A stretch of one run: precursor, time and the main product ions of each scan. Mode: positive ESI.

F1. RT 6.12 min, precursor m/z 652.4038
mass & relative abundance \\
85.1026 & 0.29 \\
87.0425 & 0.23 \\
89.0603 & 0.69 \\
133.0868 & 0.71 \\
177.1138 & 0.42 \\
254.1428 & 0.23 \\
265.1675 & 0.34 \\
355.2307 & 0.25 \\
650.7466 & 0.66 \\
652.3987 & 1.00 \\

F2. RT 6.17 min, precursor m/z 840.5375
mass & relative abundance \\
133.0862 & 0.02 \\
227.2007 & 0.03 \\
228.2045 & 0.04 \\
836.5824 & 0.02 \\
837.4999 & 0.08 \\
837.5865 & 0.02 \\
838.0089 & 0.07 \\
838.5038 & 0.03 \\
839.0065 & 0.02 \\
840.5373 & 1.00 \\

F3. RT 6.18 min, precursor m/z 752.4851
mass & relative abundance \\
89.0590 & 0.02 \\
133.0869 & 0.03 \\
227.2004 & 0.02 \\
228.2023 & 0.02 \\
551.3040 & 0.03 \\
749.4493 & 0.09 \\
749.9519 & 0.08 \\
750.4544 & 0.05 \\
750.9501 & 0.02 \\
752.4861 & 1.00 \\

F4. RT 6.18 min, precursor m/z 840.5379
mass & relative abundance \\
227.2020 & 0.04 \\
228.2048 & 0.03 \\
639.3569 & 0.02 \\
836.5755 & 0.02 \\
837.5013 & 0.05 \\
837.5964 & 0.02 \\
838.0002 & 0.03 \\
838.5050 & 0.03 \\
840.5381 & 1.00 \\

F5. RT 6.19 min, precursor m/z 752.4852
mass & relative abundance \\
89.0596 & 0.02 \\
133.0870 & 0.02 \\
227.2021 & 0.03 \\
228.2041 & 0.02 \\
551.3025 & 0.03 \\
749.4482 & 0.05 \\
749.9532 & 0.03 \\
750.4540 & 0.02 \\
752.4855 & 1.00 \\

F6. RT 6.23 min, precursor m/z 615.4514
mass & relative abundance \\
89.0599 & 0.04 \\
133.0860 & 0.04 \\
227.2014 & 1.00 \\
228.2047 & 0.15 \\
597.4207 & 0.12 \\
598.4265 & 0.04 \\
615.4513 & 0.13 \\

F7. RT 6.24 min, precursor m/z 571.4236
mass & relative abundance \\
89.0594 & 0.04 \\
133.0859 & 0.04 \\
227.2012 & 1.00 \\
228.2045 & 0.15 \\
553.3953 & 0.13 \\
554.3982 & 0.05 \\
571.4245 & 0.09 \\

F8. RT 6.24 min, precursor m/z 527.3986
mass & relative abundance \\
89.0593 & 0.03 \\
133.0863 & 0.03 \\
227.2013 & 1.00 \\
228.2047 & 0.15 \\
509.3694 & 0.14 \\
510.3729 & 0.04 \\
527.3979 & 0.04 \\

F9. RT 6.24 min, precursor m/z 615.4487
mass & relative abundance \\
89.0596 & 0.04 \\
133.0865 & 0.05 \\
177.1131 & 0.02 \\
227.2013 & 1.00 \\
228.2047 & 0.15 \\
597.4212 & 0.13 \\
598.4259 & 0.05 \\
615.4514 & 0.15 \\

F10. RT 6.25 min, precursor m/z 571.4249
mass & relative abundance \\
89.0597 & 0.04 \\
133.0861 & 0.04 \\
177.1126 & 0.02 \\
227.2012 & 1.00 \\
228.2046 & 0.14 \\
553.3947 & 0.15 \\
554.3973 & 0.04 \\
571.4241 & 0.09 \\

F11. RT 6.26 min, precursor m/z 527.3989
mass & relative abundance \\
89.0592 & 0.03 \\
133.0854 & 0.04 \\
227.2011 & 1.00 \\
228.2042 & 0.16 \\
509.3685 & 0.16 \\
510.3719 & 0.05 \\
527.3984 & 0.06 \\

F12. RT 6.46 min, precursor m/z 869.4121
mass & relative abundance \\
133.0852 & 0.09 \\
627.3495 & 0.08 \\
687.3778 & 0.09 \\
689.3536 & 0.09 \\
749.3624 & 0.08 \\
809.3911 & 0.23 \\
810.3950 & 0.08 \\
865.5248 & 0.08 \\
867.4373 & 0.40 \\
869.4140 & 1.00 \\

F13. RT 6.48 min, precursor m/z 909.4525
mass & relative abundance \\
157.1023 & 0.12 \\
609.3384 & 0.19 \\
669.3647 & 0.16 \\
670.3732 & 0.15 \\
729.3770 & 0.11 \\
789.4091 & 0.15 \\
790.3991 & 0.12 \\
849.4278 & 0.12 \\
907.5791 & 0.12 \\
909.4469 & 1.00 \\

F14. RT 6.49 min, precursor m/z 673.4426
mass & relative abundance \\
85.1008 & 0.08 \\
87.0455 & 0.07 \\
133.0876 & 0.07 \\
177.1107 & 0.08 \\
225.1384 & 0.07 \\
309.2782 & 0.09 \\
326.2749 & 0.07 \\
670.4322 & 0.16 \\
671.4244 & 0.08 \\
673.4433 & 1.00 \\

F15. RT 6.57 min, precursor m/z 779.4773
mass & relative abundance \\
227.2010 & 0.06 \\
228.2043 & 0.06 \\
541.3464 & 0.02 \\
721.3815 & 0.03 \\
723.3925 & 0.03 \\
775.5488 & 0.07 \\
776.5303 & 0.04 \\
777.4486 & 0.04 \\
777.5031 & 0.06 \\
779.4768 & 1.00 \\

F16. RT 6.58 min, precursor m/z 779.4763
mass & relative abundance \\
133.0859 & 0.06 \\
227.2016 & 0.09 \\
228.2029 & 0.07 \\
645.3557 & 0.04 \\
693.6803 & 0.04 \\
775.4835 & 0.09 \\
776.8436 & 0.05 \\
777.4695 & 0.05 \\
777.5099 & 0.07 \\
779.4757 & 1.00 \\

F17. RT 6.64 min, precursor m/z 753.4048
mass & relative abundance \\
133.0856 & 0.12 \\
307.2619 & 0.13 \\
453.2982 & 0.18 \\
633.3557 & 0.17 \\
693.3824 & 0.30 \\
749.4753 & 0.28 \\
750.4636 & 0.42 \\
751.4247 & 0.26 \\
751.4987 & 0.15 \\
753.4081 & 1.00 \\

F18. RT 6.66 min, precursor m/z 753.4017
mass & relative abundance \\
133.0923 & 0.12 \\
453.3092 & 0.12 \\
573.3436 & 0.13 \\
691.4140 & 0.11 \\
693.3857 & 0.28 \\
749.4651 & 0.35 \\
750.4741 & 0.40 \\
751.4253 & 0.21 \\
751.4873 & 0.23 \\
753.4013 & 1.00 \\

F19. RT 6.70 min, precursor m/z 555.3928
mass & relative abundance \\
133.0839 & 0.02 \\
227.2011 & 1.00 \\
228.2055 & 0.15 \\
255.2331 & 0.06 \\
509.3686 & 0.02 \\
553.3250 & 0.07 \\
555.3897 & 0.13 \\

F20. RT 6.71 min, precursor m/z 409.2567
mass & relative abundance \\
85.1010 & 0.06 \\
109.0919 & 0.07 \\
137.1341 & 0.06 \\
192.1080 & 0.07 \\
265.2528 & 0.07 \\
291.2852 & 0.07 \\
347.2570 & 0.07 \\
349.2271 & 0.08 \\
407.2719 & 0.15 \\
409.2583 & 1.00 \\

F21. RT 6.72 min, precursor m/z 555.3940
mass & relative abundance \\
227.2016 & 1.00 \\
228.2066 & 0.13 \\
255.2315 & 0.08 \\
256.2367 & 0.03 \\
257.2256 & 0.05 \\
509.3677 & 0.04 \\
553.3295 & 0.04 \\
555.3928 & 0.14 \\

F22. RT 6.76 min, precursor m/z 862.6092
mass & relative abundance \\
87.0428 & 0.02 \\
89.0611 & 0.07 \\
133.0842 & 0.04 \\
177.1119 & 0.03 \\
255.2321 & 1.00 \\
256.2364 & 0.17 \\
257.2384 & 0.03 \\
845.5729 & 0.03 \\
862.6075 & 0.44 \\

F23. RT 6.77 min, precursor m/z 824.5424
mass & relative abundance \\
255.2330 & 0.03 \\
256.2368 & 0.03 \\
257.2435 & 0.02 \\
595.3368 & 0.02 \\
596.3330 & 0.02 \\
820.5930 & 0.02 \\
824.5427 & 1.00 \\

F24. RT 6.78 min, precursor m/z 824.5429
mass & relative abundance \\
255.2323 & 0.02 \\
256.2351 & 0.03 \\
257.2396 & 0.02 \\
595.3349 & 0.03 \\
820.5918 & 0.02 \\
821.5939 & 0.02 \\
824.5432 & 1.00 \\

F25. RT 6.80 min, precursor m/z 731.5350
mass & relative abundance \\
89.0596 & 0.06 \\
133.0864 & 0.05 \\
177.1127 & 0.02 \\
255.2329 & 1.00 \\
256.2366 & 0.16 \\
713.5053 & 0.05 \\
714.5089 & 0.02 \\
731.5355 & 0.15 \\

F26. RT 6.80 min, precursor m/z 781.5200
mass & relative abundance \\
779.5133 & 1.00 \\
781.5209 & 0.12 \\

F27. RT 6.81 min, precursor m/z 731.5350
mass & relative abundance \\
89.0595 & 0.05 \\
133.0864 & 0.07 \\
177.1124 & 0.02 \\
255.2324 & 1.00 \\
256.2354 & 0.16 \\
713.5070 & 0.12 \\
714.5095 & 0.05 \\
731.5352 & 0.34 \\

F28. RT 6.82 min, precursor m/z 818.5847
mass & relative abundance \\
89.0585 & 0.03 \\
133.0867 & 0.08 \\
177.1147 & 0.02 \\
255.2328 & 1.00 \\
256.2352 & 0.13 \\
257.2369 & 0.02 \\
801.5662 & 0.05 \\
818.5834 & 0.37 \\

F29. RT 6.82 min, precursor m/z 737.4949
mass & relative abundance \\
735.4871 & 1.00 \\
737.4938 & 0.11 \\

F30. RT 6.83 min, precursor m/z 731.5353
mass & relative abundance \\
89.0595 & 0.05 \\
133.0858 & 0.07 \\
177.1118 & 0.03 \\
255.2327 & 1.00 \\
256.2358 & 0.18 \\
713.5057 & 0.13 \\
714.5103 & 0.04 \\
731.5345 & 0.37 \\

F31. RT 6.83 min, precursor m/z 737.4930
mass & relative abundance \\
735.4871 & 1.00 \\
737.4937 & 0.11 \\

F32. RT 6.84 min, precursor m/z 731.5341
mass & relative abundance \\
89.0597 & 0.05 \\
133.0862 & 0.06 \\
177.1131 & 0.02 \\
255.2325 & 1.00 \\
256.2355 & 0.20 \\
507.2804 & 0.02 \\
713.5048 & 0.06 \\
714.5087 & 0.03 \\
731.5323 & 0.15 \\

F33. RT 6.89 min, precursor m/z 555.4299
mass & relative abundance \\
89.0602 & 0.03 \\
133.0850 & 0.03 \\
255.2325 & 1.00 \\
256.2357 & 0.17 \\
257.2405 & 0.02 \\
537.3995 & 0.15 \\
538.4013 & 0.04 \\
555.4294 & 0.05 \\

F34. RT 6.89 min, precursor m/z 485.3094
mass & relative abundance \\
231.0809 & 0.02 \\
255.2357 & 0.01 \\
257.1001 & 0.01 \\
275.1106 & 0.13 \\
276.1143 & 0.01 \\
315.1781 & 0.01 \\
427.2975 & 0.03 \\
428.3029 & 0.01 \\
437.0546 & 0.01 \\
485.3084 & 1.00 \\

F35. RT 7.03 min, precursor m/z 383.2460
mass & relative abundance \\
81.0675 & 0.07 \\
121.1053 & 0.09 \\
131.0849 & 0.06 \\
147.1197 & 0.05 \\
201.0879 & 0.08 \\
323.2790 & 0.07 \\
339.1593 & 0.06 \\
349.2675 & 0.08 \\
383.2408 & 1.00 \\

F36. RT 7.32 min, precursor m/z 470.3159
mass & relative abundance \\
95.0843 & 0.06 \\
166.0820 & 0.06 \\
195.1026 & 0.07 \\
232.0883 & 0.07 \\
233.1434 & 0.06 \\
283.2635 & 1.00 \\
284.2633 & 0.07 \\
353.1027 & 0.06 \\
377.1918 & 0.06 \\
467.4179 & 0.06 \\

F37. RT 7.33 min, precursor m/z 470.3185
mass & relative abundance \\
111.1178 & 0.07 \\
133.0837 & 0.16 \\
150.1384 & 0.07 \\
166.0913 & 0.10 \\
221.1426 & 0.08 \\
283.2620 & 1.00 \\
284.2715 & 0.08 \\
377.2400 & 0.08 \\
397.2583 & 0.08 \\
470.3169 & 0.25 \\

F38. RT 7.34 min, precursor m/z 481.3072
mass & relative abundance \\
89.0581 & 0.03 \\
133.0882 & 0.02 \\
177.1134 & 0.01 \\
221.1390 & 0.03 \\
239.2423 & 0.02 \\
283.2632 & 0.31 \\
284.2632 & 0.06 \\
470.8218 & 0.02 \\
479.3356 & 0.07 \\
481.3080 & 1.00 \\

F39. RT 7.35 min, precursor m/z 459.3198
mass & relative abundance \\
87.0414 & 0.05 \\
89.0581 & 0.10 \\
133.0865 & 0.29 \\
177.1111 & 0.15 \\
221.1294 & 0.04 \\
283.2277 & 0.06 \\
283.2642 & 1.00 \\
284.2668 & 0.23 \\
297.0786 & 0.05 \\
457.3165 & 0.05 \\

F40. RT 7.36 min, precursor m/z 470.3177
mass & relative abundance \\
152.1557 & 0.16 \\
193.1946 & 0.16 \\
212.1952 & 0.18 \\
239.2381 & 0.31 \\
283.2674 & 1.00 \\
284.2774 & 0.19 \\
322.3114 & 0.25 \\
351.2144 & 0.18 \\
352.2107 & 0.19 \\
470.3207 & 0.35 \\

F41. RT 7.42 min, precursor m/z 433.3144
mass & relative abundance \\
98.9836 & 0.60 \\
239.2404 & 0.22 \\
255.2323 & 1.00 \\
256.2343 & 0.17 \\
283.2538 & 0.13 \\
285.2623 & 0.08 \\
311.8221 & 0.11 \\
373.7183 & 0.09 \\
431.2035 & 0.13 \\
431.2802 & 0.08 \\

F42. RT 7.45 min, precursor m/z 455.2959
mass & relative abundance \\
81.0665 & 0.09 \\
147.0698 & 0.07 \\
161.0984 & 0.08 \\
182.9672 & 0.10 \\
185.1163 & 0.09 \\
218.2088 & 0.07 \\
313.2762 & 0.08 \\
417.3069 & 0.10 \\
453.4892 & 0.08 \\
455.2964 & 1.00 \\

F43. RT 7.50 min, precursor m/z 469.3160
mass & relative abundance \\
89.0617 & 0.03 \\
147.0681 & 0.01 \\
281.8047 & 0.01 \\
283.2664 & 0.03 \\
411.3047 & 0.02 \\
420.3794 & 0.01 \\
429.1193 & 0.01 \\
451.1044 & 0.01 \\
466.3842 & 0.02 \\
469.3161 & 1.00 \\

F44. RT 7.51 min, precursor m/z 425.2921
mass & relative abundance \\
89.0610 & 0.08 \\
109.1011 & 0.05 \\
113.0595 & 0.06 \\
139.1522 & 0.08 \\
165.0931 & 0.08 \\
171.0085 & 0.05 \\
184.9019 & 0.07 \\
283.2744 & 0.07 \\
423.3760 & 0.06 \\
425.2861 & 1.00 \\

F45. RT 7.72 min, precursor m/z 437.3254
mass & relative abundance \\
77.0087 & 0.03 \\
98.9840 & 0.38 \\
111.0437 & 0.02 \\
113.1324 & 0.02 \\
116.9943 & 0.06 \\
203.1332 & 0.03 \\
221.0764 & 0.02 \\
351.3285 & 0.02 \\
435.3838 & 0.03 \\
437.3219 & 1.00 \\

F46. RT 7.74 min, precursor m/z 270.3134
mass & relative abundance \\
85.0991 & 0.09 \\
109.1010 & 0.05 \\
123.0776 & 0.07 \\
131.0704 & 0.10 \\
155.0868 & 0.07 \\
197.1210 & 0.08 \\
205.1895 & 0.10 \\
270.3155 & 1.00 \\

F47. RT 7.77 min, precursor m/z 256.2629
mass & relative abundance \\
113.0947 & 0.09 \\
123.1184 & 0.09 \\
137.1167 & 0.07 \\
150.0860 & 0.07 \\
157.1243 & 0.07 \\
213.2461 & 0.12 \\
215.2002 & 0.07 \\
234.9556 & 0.12 \\
239.1478 & 0.06 \\
256.2655 & 1.00 \\

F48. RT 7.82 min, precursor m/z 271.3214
mass & relative abundance \\
85.1017 & 0.54 \\
128.1395 & 0.80 \\
135.1194 & 0.96 \\
177.0909 & 0.61 \\
214.8859 & 0.37 \\
253.1463 & 0.52 \\
271.3195 & 1.00 \\

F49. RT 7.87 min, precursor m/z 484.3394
mass & relative abundance \\
133.0829 & 0.14 \\
144.0627 & 0.11 \\
166.1284 & 0.13 \\
172.1486 & 0.11 \\
204.0487 & 0.12 \\
231.2077 & 0.11 \\
311.2936 & 1.00 \\
312.3002 & 0.36 \\
351.1991 & 0.17 \\
481.3548 & 0.13 \\

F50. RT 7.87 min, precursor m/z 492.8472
mass & relative abundance \\
83.0869 & 0.05 \\
89.0583 & 0.19 \\
133.0889 & 0.11 \\
171.1446 & 0.07 \\
177.1143 & 0.04 \\
267.2667 & 0.07 \\
281.3083 & 0.04 \\
297.2820 & 0.05 \\
311.2940 & 1.00 \\
312.2967 & 0.15 \\

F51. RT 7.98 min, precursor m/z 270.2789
mass & relative abundance \\
85.1008 & 0.06 \\
109.0965 & 0.06 \\
189.1130 & 0.05 \\
270.2810 & 1.00 \\

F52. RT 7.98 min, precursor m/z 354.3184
mass & relative abundance \\
81.0712 & 0.09 \\
83.0865 & 0.10 \\
117.0710 & 0.18 \\
131.0924 & 0.11 \\
135.0851 & 0.09 \\
166.1620 & 0.10 \\
313.2922 & 0.38 \\
331.3048 & 1.00 \\
332.3036 & 0.23 \\
354.3215 & 0.26 \\

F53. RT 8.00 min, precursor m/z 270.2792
mass & relative abundance \\
88.0765 & 0.09 \\
270.2810 & 1.00 \\

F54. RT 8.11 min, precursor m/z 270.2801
mass & relative abundance \\
81.0723 & 0.02 \\
85.1012 & 0.06 \\
101.0998 & 0.02 \\
111.1147 & 0.02 \\
143.1052 & 0.02 \\
167.0713 & 0.02 \\
196.2065 & 0.02 \\
230.0693 & 0.01 \\
252.2740 & 0.01 \\
270.2806 & 1.00 \\

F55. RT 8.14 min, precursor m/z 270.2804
mass & relative abundance \\
84.0800 & 0.07 \\
85.0996 & 0.07 \\
95.0879 & 0.11 \\
96.0877 & 0.04 \\
137.0620 & 0.05 \\
186.1386 & 0.07 \\
213.1300 & 0.06 \\
270.2818 & 1.00 \\

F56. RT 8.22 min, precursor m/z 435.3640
mass & relative abundance \\
81.0670 & 0.05 \\
98.9846 & 1.00 \\
116.9946 & 0.19 \\
194.9953 & 0.06 \\
210.9930 & 0.09 \\
213.0079 & 0.07 \\
284.2701 & 0.05 \\
400.8126 & 0.07 \\
433.3611 & 0.05 \\
435.3678 & 0.05 \\

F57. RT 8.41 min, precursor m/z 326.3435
mass & relative abundance \\
85.0999 & 0.04 \\
98.9831 & 0.05 \\
251.2417 & 0.04 \\
284.0669 & 0.04 \\
284.2983 & 0.34 \\
284.7235 & 0.05 \\
285.2679 & 0.04 \\
285.2960 & 0.13 \\
304.9744 & 0.03 \\
326.3447 & 1.00 \\

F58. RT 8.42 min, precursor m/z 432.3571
mass & relative abundance \\
81.0697 & 0.13 \\
98.9552 & 0.07 \\
98.9854 & 1.00 \\
149.0979 & 0.10 \\
151.0742 & 0.31 \\
164.0887 & 0.07 \\
165.0921 & 0.13 \\
191.1081 & 0.34 \\
430.3864 & 0.13 \\
432.3566 & 0.41 \\

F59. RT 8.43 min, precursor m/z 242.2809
mass & relative abundance \\
85.0871 & 0.04 \\
85.1016 & 0.12 \\
148.0200 & 0.03 \\
155.1808 & 0.03 \\
202.1105 & 0.03 \\
223.8786 & 0.04 \\
226.8967 & 0.03 \\
240.1091 & 0.02 \\
242.2847 & 1.00 \\

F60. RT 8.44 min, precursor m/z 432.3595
mass & relative abundance \\
98.9837 & 1.00 \\
116.9925 & 0.09 \\
164.0796 & 0.07 \\
164.9824 & 0.05 \\
165.0924 & 0.09 \\
189.0853 & 0.14 \\
191.1070 & 0.32 \\
214.9896 & 0.08 \\
430.3731 & 0.11 \\
432.3570 & 0.22 \\

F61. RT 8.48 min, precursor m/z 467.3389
mass & relative abundance \\
133.0899 & 0.09 \\
155.0045 & 0.12 \\
166.0857 & 0.13 \\
177.1148 & 0.14 \\
213.1688 & 0.08 \\
243.0896 & 0.09 \\
283.1879 & 0.10 \\
289.7341 & 0.09 \\
349.1773 & 0.08 \\
467.3354 & 1.00 \\

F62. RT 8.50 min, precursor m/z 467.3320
mass & relative abundance \\
151.0800 & 0.52 \\
195.1028 & 0.57 \\
229.0536 & 0.59 \\
242.2173 & 0.47 \\
267.1512 & 0.67 \\
299.0577 & 0.47 \\
375.8347 & 0.52 \\
447.3950 & 0.79 \\
453.3548 & 0.53 \\
465.3486 & 1.00 \\

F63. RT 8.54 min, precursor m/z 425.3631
mass & relative abundance \\
81.0329 & 0.08 \\
109.1031 & 0.10 \\
117.0967 & 0.08 \\
121.1007 & 0.09 \\
123.1178 & 0.12 \\
191.0037 & 0.08 \\
228.2677 & 0.09 \\
263.2366 & 0.07 \\
287.1672 & 0.11 \\
425.3571 & 1.00 \\

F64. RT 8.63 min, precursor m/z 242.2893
mass & relative abundance \\
83.0840 & 0.77 \\
85.0953 & 0.77 \\
112.0486 & 0.55 \\
123.1027 & 0.42 \\
137.1387 & 1.00 \\
171.0836 & 0.57 \\
196.9631 & 0.87 \\

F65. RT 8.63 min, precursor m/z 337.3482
mass & relative abundance \\
81.0682 & 0.16 \\
95.0868 & 0.21 \\
99.1219 & 0.17 \\
111.0809 & 0.14 \\
137.1351 & 0.18 \\
163.1119 & 0.15 \\
219.2144 & 0.17 \\
303.2990 & 0.23 \\
320.2382 & 0.19 \\
337.3489 & 1.00 \\

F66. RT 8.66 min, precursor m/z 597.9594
mass & relative abundance \\
81.0303 & 0.34 \\
87.0419 & 0.26 \\
115.1109 & 1.00 \\
117.0896 & 0.51 \\
173.1551 & 0.25 \\
175.1320 & 0.47 \\
214.1602 & 0.32 \\
231.1949 & 0.32 \\
243.1791 & 0.37 \\
255.1601 & 0.26 \\

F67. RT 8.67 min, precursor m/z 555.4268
mass & relative abundance \\
89.0610 & 0.08 \\
129.1523 & 0.09 \\
137.0917 & 0.09 \\
283.2824 & 0.11 \\
429.2751 & 0.08 \\
536.5430 & 0.12 \\
552.5200 & 0.09 \\
553.3356 & 0.10 \\
553.8539 & 0.15 \\
555.4271 & 1.00 \\

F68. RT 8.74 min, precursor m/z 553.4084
mass & relative abundance \\
117.0906 & 0.19 \\
157.1039 & 0.04 \\
175.1293 & 0.06 \\
233.1754 & 0.07 \\
264.2701 & 0.05 \\
459.8440 & 0.04 \\
550.6273 & 0.05 \\
550.9353 & 0.05 \\
551.5182 & 0.10 \\
553.4110 & 1.00 \\

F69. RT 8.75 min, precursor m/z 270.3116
mass & relative abundance \\
85.0646 & 0.07 \\
85.1000 & 0.05 \\
90.0519 & 0.06 \\
137.1370 & 0.07 \\
270.3155 & 1.00 \\

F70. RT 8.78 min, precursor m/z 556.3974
mass & relative abundance \\
87.0439 & 0.10 \\
117.0895 & 0.25 \\
157.1038 & 0.09 \\
175.1331 & 0.35 \\
186.1235 & 0.37 \\
233.1703 & 0.11 \\
255.1581 & 0.09 \\
553.3274 & 0.10 \\
553.4077 & 1.00 \\
554.4138 & 0.79 \\

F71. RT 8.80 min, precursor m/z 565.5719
mass & relative abundance \\
117.0908 & 0.15 \\
281.2899 & 0.17 \\
282.2815 & 0.82 \\
283.2798 & 0.21 \\
309.3281 & 0.34 \\
310.3128 & 1.00 \\
311.3116 & 0.21 \\
327.3296 & 0.26 \\
563.4979 & 0.16 \\
565.5714 & 0.82 \\

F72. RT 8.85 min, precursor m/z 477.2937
mass & relative abundance \\
95.0890 & 0.13 \\
98.9846 & 1.00 \\
116.9981 & 0.08 \\
219.1335 & 0.07 \\
267.1717 & 0.25 \\
307.1148 & 0.08 \\
309.1062 & 0.11 \\
365.1742 & 0.09 \\
435.3672 & 0.18 \\
475.2838 & 0.08 \\

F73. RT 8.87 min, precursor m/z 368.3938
mass & relative abundance \\
116.0779 & 0.47 \\
152.0727 & 0.40 \\
172.1746 & 0.55 \\
200.2013 & 1.00 \\
236.1331 & 0.52 \\
251.2025 & 0.45 \\
257.2671 & 0.50 \\
283.1768 & 0.40 \\
284.2847 & 0.47 \\
349.1328 & 0.55 \\

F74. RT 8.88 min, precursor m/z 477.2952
mass & relative abundance \\
98.9845 & 1.00 \\
133.0860 & 0.07 \\
187.1483 & 0.07 \\
193.0838 & 0.07 \\
203.0966 & 0.06 \\
251.0505 & 0.09 \\
253.0410 & 0.11 \\
267.1759 & 0.12 \\
365.1715 & 0.07 \\
435.3608 & 0.19 \\

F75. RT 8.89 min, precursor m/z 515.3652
mass & relative abundance \\
98.9827 & 0.93 \\
122.1009 & 0.59 \\
133.0844 & 0.43 \\
142.0251 & 0.46 \\
279.2883 & 0.49 \\
468.3875 & 0.57 \\
477.3066 & 0.54 \\
512.4340 & 0.79 \\
512.5033 & 1.00 \\
513.3875 & 0.66 \\

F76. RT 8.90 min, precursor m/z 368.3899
mass & relative abundance \\
79.0528 & 0.11 \\
101.0619 & 0.09 \\
113.1322 & 0.10 \\
125.0955 & 0.15 \\
175.1333 & 0.11 \\
183.1860 & 0.12 \\
193.0474 & 0.11 \\
349.3323 & 0.18 \\
366.3682 & 0.13 \\
368.3926 & 1.00 \\

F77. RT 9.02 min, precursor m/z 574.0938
mass & relative abundance \\
87.0419 & 0.24 \\
99.0793 & 0.26 \\
117.0902 & 1.00 \\
175.1323 & 0.25 \\
186.1272 & 0.14 \\
233.1754 & 0.37 \\
244.1728 & 0.19 \\
313.2007 & 0.24 \\
571.4163 & 0.15 \\
572.0325 & 0.17 \\

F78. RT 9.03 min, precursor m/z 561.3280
mass & relative abundance \\
281.2969 & 0.06 \\
282.2799 & 1.00 \\
283.2840 & 0.03 \\
299.3030 & 0.06 \\
309.3275 & 0.14 \\
310.3107 & 0.91 \\
327.3376 & 0.13 \\
558.8694 & 0.03 \\
559.3873 & 0.10 \\
561.3290 & 0.09 \\

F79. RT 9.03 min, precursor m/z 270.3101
mass & relative abundance \\
109.1000 & 0.08 \\
121.0655 & 0.08 \\
138.1249 & 0.10 \\
188.9105 & 0.04 \\
197.1606 & 0.07 \\
270.3138 & 1.00 \\

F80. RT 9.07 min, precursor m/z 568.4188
mass & relative abundance \\
281.2973 & 0.20 \\
282.2791 & 0.95 \\
283.2814 & 0.22 \\
299.3056 & 0.23 \\
309.3270 & 0.15 \\
310.3108 & 1.00 \\
311.3144 & 0.28 \\
327.3364 & 0.19 \\
565.5660 & 0.79 \\
566.5667 & 0.34 \\

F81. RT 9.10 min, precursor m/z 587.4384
mass & relative abundance \\
87.0444 & 0.75 \\
115.0725 & 0.27 \\
117.0936 & 1.00 \\
146.1158 & 0.33 \\
245.0200 & 0.29 \\
282.1844 & 0.35 \\
290.1600 & 0.29 \\
291.2195 & 0.31 \\
336.0882 & 0.30 \\
476.3322 & 0.32 \\

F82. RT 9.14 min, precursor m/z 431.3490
mass & relative abundance \\
85.0991 & 0.08 \\
98.9841 & 1.00 \\
164.0834 & 0.08 \\
165.0928 & 0.28 \\
167.0666 & 0.16 \\
175.1233 & 0.07 \\
429.2811 & 0.23 \\
429.3236 & 0.08 \\
429.3752 & 0.26 \\
431.3544 & 0.61 \\

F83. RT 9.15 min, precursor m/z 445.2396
mass & relative abundance \\
88.0441 & 0.10 \\
105.0639 & 0.09 \\
129.0962 & 0.18 \\
205.1979 & 0.15 \\
223.1626 & 0.13 \\
399.2365 & 0.17 \\
442.3272 & 0.10 \\
443.2632 & 0.15 \\
443.3334 & 0.52 \\
445.2398 & 1.00 \\

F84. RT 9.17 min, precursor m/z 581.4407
mass & relative abundance \\
113.1345 & 0.04 \\
280.2725 & 0.04 \\
282.2795 & 0.07 \\
297.2891 & 0.04 \\
559.8777 & 0.04 \\
564.5667 & 0.04 \\
574.3721 & 0.04 \\
579.2332 & 0.04 \\
579.5465 & 0.13 \\
581.4428 & 1.00 \\

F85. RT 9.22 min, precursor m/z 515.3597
mass & relative abundance \\
84.0439 & 0.35 \\
169.9100 & 0.10 \\
181.1248 & 0.12 \\
238.1941 & 0.12 \\
256.2662 & 0.22 \\
363.1867 & 0.18 \\
470.3170 & 0.10 \\
512.5094 & 0.09 \\
513.4996 & 0.11 \\
515.3586 & 1.00 \\

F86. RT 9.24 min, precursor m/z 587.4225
mass & relative abundance \\
81.0311 & 0.14 \\
101.0957 & 0.24 \\
108.0865 & 0.27 \\
117.0926 & 1.00 \\
146.1119 & 0.36 \\
175.1322 & 0.99 \\
204.1537 & 0.37 \\
233.1750 & 0.47 \\
291.2289 & 0.17 \\
587.4138 & 0.49 \\

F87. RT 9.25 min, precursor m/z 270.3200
mass & relative abundance \\
88.0760 & 0.06 \\
182.0797 & 0.04 \\
198.1368 & 0.05 \\
202.1408 & 0.06 \\
270.3172 & 1.00 \\

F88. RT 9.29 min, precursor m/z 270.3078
mass & relative abundance \\
127.1495 & 1.00 \\
129.0415 & 0.81 \\
158.1508 & 0.56 \\
206.2019 & 0.72 \\
230.1407 & 0.56 \\
243.9008 & 0.78 \\
251.2003 & 0.69 \\

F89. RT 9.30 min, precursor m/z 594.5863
mass & relative abundance \\
117.0909 & 0.44 \\
175.1326 & 0.27 \\
236.2362 & 0.56 \\
237.2415 & 0.14 \\
264.2684 & 0.28 \\
310.3127 & 0.35 \\
576.5738 & 1.00 \\
577.5740 & 0.33 \\
578.5776 & 0.13 \\
592.4180 & 0.16 \\

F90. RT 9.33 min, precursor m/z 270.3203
mass & relative abundance \\
83.0840 & 0.05 \\
85.0974 & 0.06 \\
113.1317 & 0.04 \\
131.0856 & 0.05 \\
181.0893 & 0.05 \\
182.0511 & 0.06 \\
189.1498 & 0.04 \\
207.1023 & 0.04 \\
227.2574 & 0.05 \\
270.3173 & 1.00 \\

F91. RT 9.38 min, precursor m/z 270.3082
mass & relative abundance \\
102.0011 & 0.65 \\
251.2016 & 1.00 \\

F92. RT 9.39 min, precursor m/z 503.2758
mass & relative abundance \\
133.0874 & 0.08 \\
140.0699 & 0.07 \\
147.1164 & 0.09 \\
227.1578 & 0.09 \\
425.3004 & 0.07 \\
485.3417 & 0.08 \\
501.3136 & 0.08 \\
501.3694 & 0.26 \\
501.4608 & 0.07 \\
503.2807 & 1.00 \\

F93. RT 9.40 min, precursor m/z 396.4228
mass & relative abundance \\
172.1666 & 0.06 \\
211.0571 & 0.03 \\
227.1182 & 0.03 \\
230.0862 & 0.04 \\
255.2109 & 0.04 \\
284.2970 & 0.05 \\
336.9874 & 0.03 \\
351.1490 & 0.04 \\
394.4099 & 0.04 \\
396.4240 & 1.00 \\

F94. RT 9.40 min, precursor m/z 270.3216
mass & relative abundance \\
85.1018 & 1.00 \\
95.0797 & 0.71 \\
100.9884 & 0.67 \\
168.1003 & 0.69 \\

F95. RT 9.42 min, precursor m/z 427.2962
mass & relative abundance \\
90.9774 & 0.96 \\
130.0756 & 0.96 \\
153.1635 & 0.68 \\
175.1325 & 0.68 \\
245.0305 & 0.79 \\
288.9644 & 0.82 \\
349.1814 & 0.86 \\
425.2819 & 1.00 \\
425.3482 & 0.71 \\
425.4430 & 0.89 \\

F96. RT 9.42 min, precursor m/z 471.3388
mass & relative abundance \\
84.0438 & 0.07 \\
85.1007 & 0.10 \\
98.9871 & 0.09 \\
216.9833 & 0.05 \\
230.8691 & 0.08 \\
468.3365 & 0.05 \\
469.2960 & 0.06 \\
469.3538 & 0.05 \\
469.4149 & 0.05 \\
471.3325 & 1.00 \\

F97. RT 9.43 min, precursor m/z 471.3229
mass & relative abundance \\
87.0453 & 1.00 \\
148.1215 & 0.43 \\
163.8588 & 0.75 \\
214.2330 & 0.48 \\
219.1763 & 0.46 \\
239.1498 & 0.43 \\
255.0547 & 0.50 \\
332.0826 & 0.39 \\
409.3880 & 0.61 \\
469.4243 & 0.54 \\

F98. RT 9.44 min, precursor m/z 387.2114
mass & relative abundance \\
103.0763 & 0.22 \\
139.1138 & 0.17 \\
154.1652 & 0.23 \\
223.0709 & 0.16 \\
283.1415 & 0.18 \\
283.1606 & 0.24 \\
339.3526 & 0.22 \\
341.1924 & 0.64 \\
385.2556 & 1.00 \\
385.2965 & 0.55 \\

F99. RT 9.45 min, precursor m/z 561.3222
mass & relative abundance \\
125.0895 & 0.06 \\
282.2801 & 0.15 \\
310.2608 & 0.06 \\
310.3118 & 0.27 \\
388.2873 & 0.07 \\
515.3244 & 0.12 \\
559.1606 & 0.06 \\
559.3835 & 0.72 \\
559.5126 & 0.13 \\
561.3243 & 1.00 \\

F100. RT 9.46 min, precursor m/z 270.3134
mass & relative abundance \\
192.1911 & 0.04 \\
213.1387 & 0.05 \\
270.3167 & 1.00 \\

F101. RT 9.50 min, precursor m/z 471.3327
mass & relative abundance \\
133.1069 & 0.10 \\
177.1656 & 0.07 \\
189.0899 & 0.07 \\
270.2792 & 0.08 \\
408.0194 & 0.08 \\
440.4690 & 0.06 \\
451.3477 & 0.06 \\
468.3669 & 0.08 \\
469.1740 & 0.08 \\
471.3298 & 1.00 \\

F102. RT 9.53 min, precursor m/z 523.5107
mass & relative abundance \\
155.1088 & 0.38 \\
190.9036 & 0.57 \\
199.1809 & 0.41 \\
257.2557 & 0.48 \\
265.2662 & 0.42 \\
299.2552 & 0.91 \\
310.2514 & 0.43 \\
480.3158 & 0.46 \\
480.5172 & 1.00 \\
481.5178 & 0.41 \\

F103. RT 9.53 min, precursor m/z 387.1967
mass & relative abundance \\
175.0018 & 0.07 \\
187.0354 & 0.06 \\
248.0799 & 0.09 \\
302.1143 & 0.07 \\
306.2994 & 0.06 \\
307.2214 & 0.05 \\
341.1587 & 0.04 \\
341.1902 & 0.20 \\
385.2586 & 0.27 \\
387.2004 & 1.00 \\

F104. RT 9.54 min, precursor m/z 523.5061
mass & relative abundance \\
95.0829 & 0.47 \\
101.0569 & 0.40 \\
190.9011 & 0.76 \\
191.9039 & 0.56 \\
247.2426 & 0.49 \\
282.7928 & 0.46 \\
299.2568 & 1.00 \\
300.2595 & 0.50 \\
384.9876 & 0.41 \\
520.4932 & 0.45 \\

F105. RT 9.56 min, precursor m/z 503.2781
mass & relative abundance \\
335.2827 & 0.08 \\
344.0088 & 0.11 \\
415.2299 & 0.12 \\
457.2698 & 0.14 \\
459.2865 & 0.09 \\
472.2383 & 0.12 \\
501.3030 & 0.09 \\
501.3542 & 0.13 \\
501.3897 & 0.08 \\
503.2810 & 1.00 \\

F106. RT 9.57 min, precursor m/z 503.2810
mass & relative abundance \\
107.9622 & 0.05 \\
125.0174 & 0.05 \\
265.2440 & 0.04 \\
267.2672 & 0.04 \\
457.2862 & 0.19 \\
459.2813 & 0.06 \\
460.3740 & 0.06 \\
501.3351 & 0.09 \\
501.3747 & 0.10 \\
503.2831 & 1.00 \\

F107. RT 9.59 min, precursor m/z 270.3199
mass & relative abundance \\
127.1485 & 0.07 \\
203.0307 & 0.04 \\
207.1896 & 0.06 \\
230.2482 & 0.04 \\
270.3170 & 1.00 \\

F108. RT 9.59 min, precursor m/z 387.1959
mass & relative abundance \\
139.0769 & 0.06 \\
230.0692 & 0.06 \\
283.1423 & 0.05 \\
341.1921 & 0.04 \\
342.1579 & 0.05 \\
342.1987 & 0.04 \\
385.2127 & 0.08 \\
385.2514 & 0.27 \\
385.2870 & 0.18 \\
387.2001 & 1.00 \\

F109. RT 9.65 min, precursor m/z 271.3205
mass & relative abundance \\
229.1714 & 0.17 \\
271.3188 & 1.00 \\

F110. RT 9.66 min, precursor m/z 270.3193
mass & relative abundance \\
85.0985 & 0.03 \\
150.1351 & 0.04 \\
270.3176 & 1.00 \\

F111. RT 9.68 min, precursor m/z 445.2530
mass & relative abundance \\
162.1112 & 0.27 \\
174.0956 & 0.23 \\
182.9649 & 0.34 \\
194.1188 & 0.23 \\
277.1382 & 0.23 \\
331.1542 & 0.30 \\
399.2397 & 0.27 \\
442.4445 & 0.23 \\
443.2545 & 0.27 \\
443.3304 & 1.00 \\

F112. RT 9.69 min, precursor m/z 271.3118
mass & relative abundance \\
119.0492 & 0.50 \\
156.0143 & 0.61 \\
193.1993 & 0.92 \\
212.2489 & 1.00 \\
229.1629 & 0.45 \\
254.2418 & 0.58 \\

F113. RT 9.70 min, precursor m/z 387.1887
mass & relative abundance \\
90.9797 & 0.22 \\
98.9761 & 0.20 \\
121.9873 & 0.16 \\
133.0860 & 0.26 \\
219.0376 & 0.17 \\
222.1053 & 0.29 \\
245.2090 & 0.16 \\
312.7747 & 0.18 \\
339.3420 & 0.22 \\
385.2541 & 1.00 \\

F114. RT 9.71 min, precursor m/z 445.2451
mass & relative abundance \\
216.9220 & 0.08 \\
224.9928 & 0.12 \\
320.2879 & 0.10 \\
347.2339 & 0.08 \\
363.3192 & 0.11 \\
399.2445 & 0.16 \\
400.2391 & 0.08 \\
409.3936 & 0.09 \\
429.1132 & 0.12 \\
443.3282 & 1.00 \\

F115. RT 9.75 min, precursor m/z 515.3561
mass & relative abundance \\
85.1006 & 0.05 \\
189.1117 & 0.06 \\
386.2649 & 0.06 \\
433.4311 & 0.07 \\
469.3180 & 0.09 \\
502.8603 & 0.08 \\
512.3833 & 0.06 \\
513.3541 & 0.09 \\
513.4510 & 0.06 \\
515.3569 & 1.00 \\

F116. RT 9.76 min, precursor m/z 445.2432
mass & relative abundance \\
109.0966 & 0.03 \\
165.1017 & 0.03 \\
185.1368 & 0.03 \\
237.1116 & 0.03 \\
299.1503 & 0.03 \\
318.2117 & 0.03 \\
399.2320 & 0.05 \\
442.3188 & 0.03 \\
443.3362 & 0.15 \\
445.2411 & 1.00 \\

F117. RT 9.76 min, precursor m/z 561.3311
mass & relative abundance \\
101.0610 & 0.04 \\
282.2828 & 0.08 \\
310.3092 & 0.06 \\
423.9704 & 0.06 \\
475.3000 & 0.07 \\
515.3157 & 0.12 \\
559.2966 & 0.06 \\
559.3839 & 1.00 \\
559.5255 & 0.21 \\
561.3275 & 0.74 \\

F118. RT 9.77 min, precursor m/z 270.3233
mass & relative abundance \\
81.0688 & 1.00 \\
85.0976 & 0.82 \\
95.0777 & 0.76 \\
251.1577 & 0.68 \\
254.2584 & 0.73 \\

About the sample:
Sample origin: Homo sapiens
Mass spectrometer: maXis impact HD
Method: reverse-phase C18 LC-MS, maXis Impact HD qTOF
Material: stool (fecal swab)
Extract: 90% ethanol-water
Data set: American Gut Phase 1 - Metabolomics
